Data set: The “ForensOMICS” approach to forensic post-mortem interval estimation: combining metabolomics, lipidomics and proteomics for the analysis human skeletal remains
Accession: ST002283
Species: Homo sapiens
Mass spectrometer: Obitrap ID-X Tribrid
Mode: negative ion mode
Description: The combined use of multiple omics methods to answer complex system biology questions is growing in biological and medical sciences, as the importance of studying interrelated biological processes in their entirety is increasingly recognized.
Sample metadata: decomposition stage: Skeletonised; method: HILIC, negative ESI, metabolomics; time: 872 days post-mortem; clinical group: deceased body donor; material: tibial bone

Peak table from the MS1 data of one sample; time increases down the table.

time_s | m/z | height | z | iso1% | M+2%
531 | 898.666 | 4.2e4 | - | - | -
532 | 899.681 | 8.0e4 | 1 | 63 | -
532 | 847.666 | 7.2e4 | 1 | 49 | -
532 | 845.672 | 5.0e4 | - | - | -
532 | 780.564 | 4.7e4 | - | - | -
532 | 599.527 | 4.6e4 | - | - | -
533 | 813.602 | 9.8e4 | - | - | -
533 | 757.560 | 5.2e4 | - | - | -
533 | 576.861 | 4.5e4 | - | - | -
534 | 1058.699 | 1.2e5 | - | - | -
534 | 440.887 | 1.2e5 | - | - | -
534 | 362.939 | 9.0e4 | - | - | -
534 | 514.891 | 7.2e4 | - | - | -
534 | 845.609 | 6.4e4 | - | - | -
534 | 814.639 | 1.1e5 | - | - | -
534 | 1045.749 | 7.5e4 | 1 | 91 | -
534 | 759.522 | 5.6e4 | - | - | -
535 | 508.874 | 7.3e4 | - | - | -
535 | 911.718 | 7.2e4 | - | - | -
535 | 1051.718 | 5.6e4 | 1 | 85 | -
535 | 851.652 | 1.0e5 | - | - | -
535 | 384.934 | 8.9e4 | - | - | -
535 | 872.661 | 6.3e4 | - | - | -
535 | 915.697 | 4.5e4 | - | - | -
536 | 1035.769 | 2.1e5 | 1 | 65 | -
536 | 1077.737 | 6.4e4 | 1 | 94 | -
536 | 614.526 | 6.2e4 | - | - | -
536 | 811.590 | 5.7e4 | - | - | -
536 | 844.632 | 5.6e4 | - | - | -
536 | 1087.759 | 4.6e4 | - | - | -
536 | 641.545 | 4.3e4 | - | - | -
536 | 930.708 | 1.7e5 | - | - | -
536 | 980.747 | 1.3e5 | - | - | -
536 | 1039.702 | 8.4e4 | - | - | -
537 | 1060.771 | 9.5e4 | - | - | -
537 | 935.709 | 8.5e4 | 1 | 81 | -
537 | 934.701 | 5.8e4 | - | - | -
537 | 823.588 | 4.7e4 | 1 | 69 | -
538 | 972.660 | 1.3e5 | 1 | 38 | -
538 | 1123.605 | 6.7e4 | 1 | 61 | -
538 | 931.615 | 5.0e4 | - | - | -
538 | 1071.842 | 4.9e4 | - | - | -
538 | 929.705 | 2.6e5 | - | - | -
538 | 874.661 | 1.0e5 | - | - | -
538 | 1058.756 | 9.1e4 | - | - | -
538 | 901.674 | 8.2e4 | - | - | -
538 | 909.639 | 6.7e4 | - | - | -
538 | 752.610 | 6.4e4 | - | - | -
538 | 511.174 | 5.6e4 | - | - | -
538 | 791.603 | 5.0e4 | - | - | -
539 | 676.586 | 2.4e5 | 1 | 48 | -
539 | 903.689 | 1.9e5 | 1 | 66 | -
539 | 1055.616 | 1.3e5 | 1 | 76 | 26
539 | 915.630 | 1.0e5 | - | - | -
539 | 909.700 | 9.7e4 | - | - | -
539 | 1061.633 | 7.7e4 | - | - | -
539 | 952.704 | 6.5e4 | - | - | -
539 | 1005.771 | 5.7e4 | - | - | -
539 | 895.580 | 4.9e4 | - | - | -
539 | 618.351 | 4.4e4 | - | - | -
539 | 1059.767 | 1.2e5 | - | - | -
539 | 797.606 | 1.1e5 | - | - | -
539 | 747.611 | 6.8e4 | 1 | 61 | -
539 | 851.616 | 5.7e4 | - | - | -
539 | 761.569 | 4.5e4 | - | - | -
539 | 942.643 | 4.4e4 | - | - | -
540 | 870.667 | 1.1e5 | - | - | -
540 | 834.617 | 9.1e4 | - | - | -
540 | 745.587 | 7.5e4 | - | - | -
540 | 864.813 | 5.4e4 | - | - | -
540 | 909.657 | 5.0e4 | - | - | -
540 | 833.613 | 1.1e5 | - | - | -
540 | 935.720 | 6.2e4 | - | - | -
540 | 890.674 | 5.2e4 | - | - | -
540 | 1035.624 | 4.9e4 | - | - | -
541 | 910.704 | 6.8e4 | - | - | -
541 | 962.738 | 6.1e4 | - | - | -
541 | 838.473 | 5.9e4 | - | - | -
541 | 769.620 | 5.5e4 | - | - | -
541 | 801.623 | 5.4e4 | - | - | -
541 | 824.923 | 5.0e4 | - | - | -
542 | 967.629 | 2.4e5 | 1 | 56 | -
542 | 650.571 | 1.8e5 | 1 | 50 | -
542 | 1166.774 | 1.6e5 | 1 | 80 | -
542 | 1029.601 | 1.1e5 | 1 | 47 | -
542 | 825.635 | 8.7e4 | - | - | -
542 | 889.615 | 7.3e4 | 1 | 60 | 59
542 | 871.672 | 5.9e4 | - | - | -
542 | 913.693 | 1.8e5 | 1 | 61 | -
542 | 841.636 | 1.4e5 | 1 | 47 | -
542 | 868.656 | 1.3e5 | - | - | -
542 | 921.595 | 1.1e5 | - | - | -
542 | 907.684 | 8.9e4 | - | - | -
542 | 945.640 | 8.1e4 | 1 | 63 | -
543 | 894.672 | 2.2e5 | - | - | -
543 | 883.686 | 2.1e5 | 1 | 58 | 19
543 | 845.648 | 5.6e4 | - | - | -
543 | 1038.735 | 5.1e4 | - | - | -
543 | 827.618 | 9.3e4 | 1 | 46 | 32
543 | 1123.911 | 7.4e4 | 1 | 77 | -
